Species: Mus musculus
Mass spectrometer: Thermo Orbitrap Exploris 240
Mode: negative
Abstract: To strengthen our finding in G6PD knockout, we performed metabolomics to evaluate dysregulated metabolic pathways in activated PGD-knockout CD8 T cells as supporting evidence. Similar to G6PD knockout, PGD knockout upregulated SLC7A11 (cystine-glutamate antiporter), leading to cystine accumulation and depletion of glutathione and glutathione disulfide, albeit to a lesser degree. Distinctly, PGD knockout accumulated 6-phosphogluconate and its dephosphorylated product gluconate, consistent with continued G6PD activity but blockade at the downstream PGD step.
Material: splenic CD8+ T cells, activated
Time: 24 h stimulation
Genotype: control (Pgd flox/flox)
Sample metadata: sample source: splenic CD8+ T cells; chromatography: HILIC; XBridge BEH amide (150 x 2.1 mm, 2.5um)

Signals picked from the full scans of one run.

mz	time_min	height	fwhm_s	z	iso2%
290.935	15.03	1.6e5	27	-	-
256.966	15.03	1.3e5	23	-	-
330.870	15.03	1.2e5	27	-	-
534.751	15.03	7.2e4	22	-	-
232.893	15.03	5.5e4	35	-	-
253.896	15.03	4.9e4	27	-	-
486.888	15.03	4.3e4	22	-	-
72.970	15.03	3.8e4	34	-	-
95.986	15.03	3.6e4	30	-	-
550.878	15.03	3.4e4	19	-	-
352.925	15.03	2.9e4	24	-	-
536.748	15.03	2.8e4	22	-	-
156.995	15.05	2.4e5	25	-	-
116.960	15.05	2.2e5	40	-	-
292.828	15.05	1.5e5	28	-	-
298.862	15.05	1.2e5	28	-	-
270.849	15.05	9.1e4	30	-	-
436.791	15.05	7.7e4	23	-	-
255.971	15.05	6.5e4	24	-	-
452.900	15.05	6.3e4	19	-	-
354.923	15.05	5.5e4	24	-	-
376.770	15.05	3.3e4	26	-	-
430.854	15.05	3.3e4	24	-	-
632.728	15.05	2.9e4	18	-	-
230.914	15.07	2.9e5	33	-	-
256.947	15.07	9.2e4	27	-	-
156.998	15.07	6.6e4	23	-	-
194.937	15.07	5.0e4	35	-	-
193.957	15.07	3.8e4	32	-	-
162.947	15.07	3.4e4	41	-	-
332.868	15.07	3.2e4	26	-	-
156.987	15.08	2.5e5	10	1	-
156.994	15.08	2.0e5	26	-	-
114.936	15.08	1.6e5	100	-	-
156.996	15.08	1.0e5	27	-	-
121.030	15.10	3.7e5	78	-	-
96.971	15.10	2.7e4	40	-	-
474.883	15.14	1.4e5	17	-	-
418.820	15.14	7.7e4	9	-	-
378.884	15.14	7.4e4	10	-	-
420.799	15.14	5.4e4	8	-	-
476.862	15.14	4.2e4	10	-	-
514.818	15.14	4.2e4	10	-	-
418.838	15.14	3.7e4	8	-	-
476.880	15.14	3.5e4	9	-	-
516.798	15.14	3.3e4	14	-	-
530.850	15.14	3.3e4	13	-	-
434.870	15.14	3.2e4	9	-	-
318.865	15.15	4.2e5	9	1	17
416.840	15.15	1.5e5	9	-	-
320.844	15.15	1.2e5	9	-	-
432.872	15.15	1.2e5	9	-	-
276.854	15.15	1.1e5	8	-	-
394.934	15.15	5.9e4	9	-	-
358.798	15.15	5.7e4	8	-	-
374.829	15.15	5.2e4	9	-	-
376.905	15.17	5.1e5	10	1	19
334.896	15.17	4.0e5	9	1	18
280.909	15.17	7.2e4	9	-	-
312.917	15.17	7.2e4	10	-	-
412.882	15.17	5.1e4	9	-	-
254.875	15.17	3.3e4	8	-	-
270.906	15.17	3.2e4	8	-	-
440.802	15.17	3.2e4	7	-	-
322.842	15.17	2.9e4	8	-	-
294.961	15.19	5.5e5	10	1	13
336.971	15.19	3.4e5	11	1	15
314.906	15.19	1.8e5	10	-	-
214.940	15.19	1.1e5	10	-	-
180.952	15.19	7.8e4	8	-	-
402.845	15.19	7.0e4	7	-	-
342.824	15.19	6.7e4	7	-	-
498.844	15.19	5.5e4	13	-	-
372.936	15.19	5.4e4	9	-	-
216.929	15.19	4.8e4	10	-	-
274.961	15.19	4.1e4	11	-	-
424.828	15.19	3.8e4	8	-	-
402.864	15.19	3.6e4	7	-	-
418.896	15.19	3.5e4	6	-	-
272.895	15.19	3.5e4	9	-	-
404.825	15.19	3.2e4	6	-	-
314.897	15.19	3.1e4	8	-	-
316.904	15.19	2.8e4	9	-	-
196.983	15.21	6.0e5	11	1	7
318.922	15.21	5.8e5	8	1	12
302.891	15.21	4.7e5	8	1	12
458.909	15.21	1.9e5	17	1	27
400.866	15.21	1.8e5	8	-	-
416.898	15.21	1.6e5	9	-	-
260.880	15.21	1.5e5	7	-	-
276.950	15.21	1.1e5	10	-	-
482.870	15.21	8.8e4	13	-	-
304.870	15.21	8.1e4	9	-	-
358.855	15.21	7.3e4	8	-	-
362.910	15.21	4.8e4	8	-	-
514.876	15.21	4.7e4	17	-	-
440.859	15.21	4.0e4	7	-	-
500.823	15.21	3.5e4	7	-	-
484.850	15.21	3.4e4	5	-	-
460.888	15.21	3.1e4	7	-	-
264.935	15.21	3.0e4	8	-	-
204.913	15.23	5.9e5	10	-	-
384.892	15.23	2.7e5	8	-	-
201.020	15.23	1.3e5	46	-	-
342.881	15.23	1.1e5	8	-	-
498.901	15.23	8.5e4	8	-	-
326.852	15.23	8.2e4	9	-	-
396.908	15.23	7.0e4	8	-	-
386.871	15.23	5.9e4	8	-	-
386.890	15.23	4.1e4	7	-	-
402.922	15.23	3.9e4	8	-	-
206.911	15.23	3.8e4	8	-	-
254.961	15.23	3.4e4	8	-	-
336.888	15.23	2.8e4	5	-	-
286.917	15.25	5.9e5	9	1	-
376.962	15.25	4.9e5	10	1	15
298.932	15.25	3.0e5	11	-	-
400.924	15.25	2.8e5	9	-	-
418.973	15.25	1.8e5	10	1	21
424.885	15.25	7.3e4	7	-	-
408.854	15.25	5.9e4	8	-	-
288.896	15.25	5.7e4	8	-	-
356.962	15.25	4.3e4	10	-	-
256.921	15.25	3.8e4	10	-	-
254.932	15.25	3.6e4	5	-	-
506.832	15.25	3.4e4	10	-	-
366.843	15.25	2.8e4	5	-	-
478.912	15.25	2.7e4	6	-	-
442.934	15.27	3.6e5	8	1	14
458.966	15.27	2.4e5	9	1	14
100.986	15.27	1.8e5	18	-	-
244.906	15.27	1.7e5	9	-	-
466.896	15.27	1.6e5	10	-	-
310.878	15.27	1.1e5	8	-	-
198.966	15.27	5.4e4	11	-	-
296.943	15.27	5.3e4	10	-	-
320.914	15.27	5.3e4	11	-	-
468.875	15.27	4.9e4	7	-	-
134.973	15.27	4.4e4	13	-	-
346.936	15.27	3.6e4	11	-	-
345.952	15.27	3.4e4	8	-	-
206.950	15.27	3.4e4	10	-	-
279.982	15.27	3.0e4	7	-	-
178.934	15.27	3.0e4	7	-	-
372.876	15.27	2.8e4	5	-	-
368.918	15.28	5.0e5	10	-	-
524.938	15.28	2.3e5	13	-	-
326.909	15.28	2.1e5	8	-	-
482.927	15.28	1.8e5	9	-	-
380.933	15.28	1.5e5	11	-	-
548.899	15.28	1.1e5	10	-	-
564.931	15.28	1.1e5	8	-	-
149.945	15.28	1.0e5	107	-	-
556.887	15.28	9.3e4	16	-	-
540.970	15.28	7.8e4	11	-	-
194.906	15.28	6.6e4	7	-	-
452.901	15.28	5.9e4	12	-	-
370.897	15.28	5.8e4	10	-	-
272.922	15.28	4.1e4	8	-	-
588.892	15.28	4.0e4	8	-	-
612.854	15.28	3.8e4	7	-	-
526.936	15.28	3.6e4	7	-	-
178.981	15.28	3.0e4	13	-	-
330.943	15.28	2.9e4	6	-	-
608.921	15.28	2.8e4	5	-	-
242.965	15.28	2.8e4	8	-	-
188.939	15.30	3.5e5	11	-	-
450.922	15.30	3.2e5	12	1	8
228.932	15.30	2.0e5	10	-	-
76.970	15.30	1.7e5	46	-	-
490.915	15.30	1.1e5	11	-	-
162.960	15.30	9.6e4	14	-	-
116.929	15.30	9.5e4	9	-	-
630.903	15.30	8.6e4	11	-	-
646.935	15.30	7.8e4	9	-	-
500.977	15.30	7.5e4	13	-	-
462.936	15.30	6.7e4	16	-	-
402.915	15.30	5.0e4	8	-	-
572.861	15.30	5.0e4	8	-	-
236.953	15.30	4.7e4	5	-	-
670.896	15.30	4.6e4	6	-	-
370.916	15.30	4.2e4	7	-	-
96.977	15.30	4.1e4	7	-	-
427.955	15.30	4.0e4	9	-	-
322.893	15.30	3.6e4	7	-	-
678.825	15.30	3.3e4	7	-	-
522.863	15.30	3.1e4	7	-	-
620.841	15.30	2.9e4	5	-	-
428.940	15.30	2.8e4	8	-	-
206.975	15.30	2.6e4	6	-	-
144.975	15.32	1.8e5	12	-	-
362.986	15.32	8.7e4	18	-	-
604.867	15.32	5.5e4	13	-	-
177.983	15.32	4.5e4	13	-	-
101.061	15.32	4.3e4	24	-	-
84.991	15.32	4.2e4	10	-	-
378.944	15.32	2.8e4	9	-	-
155.002	15.33	4.3e5	91	-	-
240.947	15.33	7.4e4	16	-	-
580.848	15.33	5.1e4	11	-	-
105.955	15.33	5.0e4	14	-	-
592.947	15.33	4.8e4	14	-	-
306.919	15.33	3.8e4	9	-	-
182.989	15.33	3.6e4	10	-	-
174.955	15.33	3.2e4	7	-	-
142.996	15.35	5.4e5	40	-	-
466.953	15.35	5.4e5	13	1	-
532.926	15.35	2.5e5	13	-	-
147.947	15.35	2.3e5	105	-	-
258.987	15.35	1.9e5	25	-	-
154.947	15.35	1.3e5	9	-	-
572.918	15.35	1.2e5	11	-	-
173.958	15.35	8.5e4	7	-	-
712.907	15.35	7.5e4	10	-	-
606.999	15.35	7.1e4	20	-	-
283.023	15.35	5.9e4	12	-	-
205.974	15.35	5.8e4	21	-	-
232.925	15.35	5.8e4	5	-	-
256.961	15.35	4.5e4	5	-	-
87.045	15.35	3.7e4	47	-	-
361.984	15.35	3.4e4	8	-	-
728.938	15.35	3.2e4	6	-	-
196.994	15.36	4.9e5	7	-	-
548.957	15.36	3.3e5	15	1	-
614.929	15.36	2.3e5	12	-	-
638.891	15.36	1.3e5	8	-	-
720.894	15.36	1.2e5	16	-	-
503.933	15.36	7.7e4	12	-	-
232.979	15.36	7.4e4	11	-	-
280.969	15.36	6.5e4	21	-	-
662.852	15.36	5.8e4	9	-	-
141.048	15.36	5.0e4	5	-	-
257.016	15.36	4.7e4	6	-	-
596.880	15.36	4.4e4	11	-	-
654.864	15.36	3.8e4	10	-	-
630.960	15.38	2.3e5	16	-	-
361.991	15.38	1.2e5	14	-	-
103.957	15.38	1.1e5	83	-	-
536.919	15.38	9.5e4	10	-	-
99.004	15.38	7.1e4	11	-	-
510.944	15.38	6.6e4	13	-	-
354.923	15.38	5.8e4	14	-	-
387.008	15.38	5.8e4	7	-	-
674.950	15.38	5.0e4	13	-	-
607.944	15.38	4.3e4	10	-	-
515.914	15.38	4.2e4	7	-	-
744.855	15.38	4.1e4	8	-	-
654.922	15.39	1.3e5	12	-	-
483.937	15.39	9.8e4	7	-	-
802.897	15.39	9.4e4	13	-	-
232.966	15.39	8.6e4	18	-	-
412.966	15.39	5.7e4	31	-	-
422.992	15.39	4.4e4	8	-	-
590.968	15.41	4.9e5	19	1	-
227.691	15.41	4.9e5	7	-	-
436.927	15.41	9.7e4	14	-	-
736.926	15.41	9.5e4	11	-	-
141.060	15.41	8.5e4	9	-	-
577.921	15.41	6.5e4	10	-	-
574.457	15.41	5.9e4	10	-	-
246.973	15.41	5.4e4	10	-	-
138.988	15.41	4.3e4	8	-	-
485.003	15.43	4.6e5	30	-	-
567.006	15.43	2.5e5	28	-	-
369.979	15.43	2.2e5	31	-	-
696.932	15.43	2.1e5	12	1	-
606.942	15.43	1.5e5	24	-	-
305.011	15.43	1.4e5	7	-	-
141.031	15.43	6.4e4	9	-	-
466.925	15.43	6.4e4	18	-	-
760.887	15.43	5.6e4	9	-	-
181.004	15.43	4.9e4	11	-	-
354.960	15.43	4.4e4	10	-	-
524.995	15.44	3.3e5	17	1	-
778.936	15.44	1.6e5	18	-	-
565.940	15.44	1.4e5	14	-	-
754.974	15.44	1.2e5	26	-	-
884.900	15.44	8.6e4	25	-	-
512.958	15.44	7.9e4	14	-	-
544.935	15.44	6.7e4	11	-	-
686.870	15.44	6.5e4	11	-	-
678.883	15.44	6.1e4	12	-	-
508.939	15.44	5.6e4	15	-	-
595.462	15.44	5.4e4	6	-	-
672.971	15.46	2.3e5	21	1	-
712.964	15.46	1.4e5	20	-	-
532.955	15.46	1.3e5	16	-	-
491.952	15.46	9.2e4	13	-	-
353.947	15.46	8.1e4	18	-	-
623.920	15.46	6.0e4	7	-	-
708.942	15.46	4.3e4	10	-	-
141.006	15.47	2.2e5	5	-	-
818.928	15.47	1.1e5	15	-	-
585.937	15.47	1.0e5	13	-	-
667.940	15.47	8.4e4	17	-	-
413.942	15.47	5.9e4	11	-	-
568.010	15.47	5.2e4	13	-	-
113.022	15.47	3.8e4	18	-	-
495.946	15.49	2.1e5	27	-	-
688.946	15.49	1.1e5	27	-	-
345.027	15.49	8.1e4	5	-	-
486.006	15.49	6.8e4	23	-	-
444.990	15.49	6.2e4	17	-	-
369.971	15.49	5.1e4	17	-	-
575.937	15.49	4.2e4	5	-	-
329.988	15.50	5.0e5	31	-	-
548.929	15.50	1.1e5	13	-	-
82.004	15.50	1.1e5	11	-	-
900.931	15.50	8.1e4	22	-	-
636.464	15.50	7.1e4	9	-	-
716.926	15.50	7.0e4	26	-	-
518.931	15.50	6.2e4	13	-	-
242.965	15.50	6.0e4	6	-	-
328.972	15.50	4.7e4	13	-	-
536.948	15.52	2.9e5	23	-	-
614.959	15.52	2.0e5	12	-	-
573.956	15.52	1.7e5	13	-	-
647.945	15.52	1.7e5	8	-	-
594.962	15.52	1.5e5	18	-	-
655.959	15.52	1.2e5	23	-	-
561.975	15.52	9.8e4	17	-	-
892.887	15.52	9.2e4	20	-	-
626.939	15.52	8.9e4	19	-	-
203.087	15.52	8.2e4	19	-	-
729.947	15.52	7.9e4	10	-	-
115.076	15.52	7.4e4	60	-	-
741.928	15.52	6.5e4	9	-	-
764.941	15.52	5.5e4	11	-	-
556.944	15.53	3.7e5	30	-	-
553.960	15.53	1.1e5	29	-	-
676.965	15.53	1.1e5	17	-	-
522.954	15.53	7.5e4	22	-	-
794.967	15.53	7.4e4	24	-	-
770.949	15.53	6.3e4	21	-	-
811.951	15.53	5.8e4	16	-	-
340.988	15.55	1.4e5	23	-	-
649.010	15.55	1.3e5	26	-	-
116.973	15.55	1.0e5	29	-	-
570.435	15.55	1.0e5	23	-	-
836.977	15.55	8.6e4	22	-	-
345.000	15.55	8.3e4	15	-	-
370.980	15.55	6.8e4	19	-	-
101.011	15.55	6.7e4	22	-	-
265.075	15.56	4.7e5	25	-	-
463.969	15.56	2.5e5	23	-	-
428.013	15.56	1.5e5	26	-	-
517.453	15.56	1.5e5	14	2	-
264.008	15.56	1.4e5	12	-	-
860.939	15.56	9.6e4	28	-	-
476.451	15.56	7.0e4	10	-	-
942.942	15.56	6.9e4	18	-	-
737.964	15.56	6.5e4	7	-	-
603.970	15.56	6.1e4	4	-	-
744.913	15.58	2.0e5	26	-	-
826.916	15.58	1.8e5	22	1	-
810.884	15.58	1.2e5	28	-	-
545.481	15.58	9.1e4	21	-	-
410.969	15.58	8.2e4	24	-	-
764.966	15.58	7.7e4	18	-	-
227.005	15.58	6.9e4	14	-	-
686.961	15.58	6.8e4	7	-	-
664.985	15.58	6.6e4	11	-	-
342.977	15.58	5.8e4	18	-	-
700.927	15.58	5.3e4	7	-	-
677.466	15.58	4.7e4	6	-	-
798.929	15.58	4.7e4	10	-	-
681.963	15.59	2.7e5	21	-	-
141.008	15.59	2.5e5	12	-	-
525.469	15.59	1.9e5	22	-	-
429.022	15.59	1.7e5	21	-	-
454.944	15.59	1.5e5	5	-	-
775.443	15.59	1.5e5	17	-	-
659.002	15.59	1.5e5	17	-	-
619.453	15.59	1.4e5	12	2	-
602.977	15.59	1.3e5	9	-	-
248.997	15.59	1.1e5	29	-	-
76.256	15.59	1.0e5	12	-	-
157.123	15.59	1.0e5	92	-	-
305.005	15.59	7.7e4	29	-	-
203.033	15.59	7.0e4	18	-	-
754.948	15.59	7.0e4	15	-	-
180.038	15.59	6.5e4	11	-	-
180.041	15.59	5.5e4	11	-	-
225.024	15.61	3.3e5	24	-	-
599.960	15.61	2.2e5	23	-	-
652.438	15.61	1.2e5	21	-	-
533.949	15.61	1.1e5	19	-	-
413.002	15.61	8.2e4	27	-	-
586.483	15.61	7.9e4	19	-	-
635.016	15.61	7.6e4	11	-	-
560.978	15.61	7.3e4	24	-	-
722.950	15.61	7.1e4	11	-	-
592.977	15.61	7.1e4	14	-	-
96.757	15.61	6.7e4	12	-	-
641.091	15.61	6.6e4	59	-	-
659.980	15.61	6.5e4	5	-	-
182.013	15.62	3.0e5	34	-	-
223.014	15.62	2.4e5	21	-	-
387.012	15.62	1.9e5	20	-	-
630.932	15.62	1.6e5	20	-	-
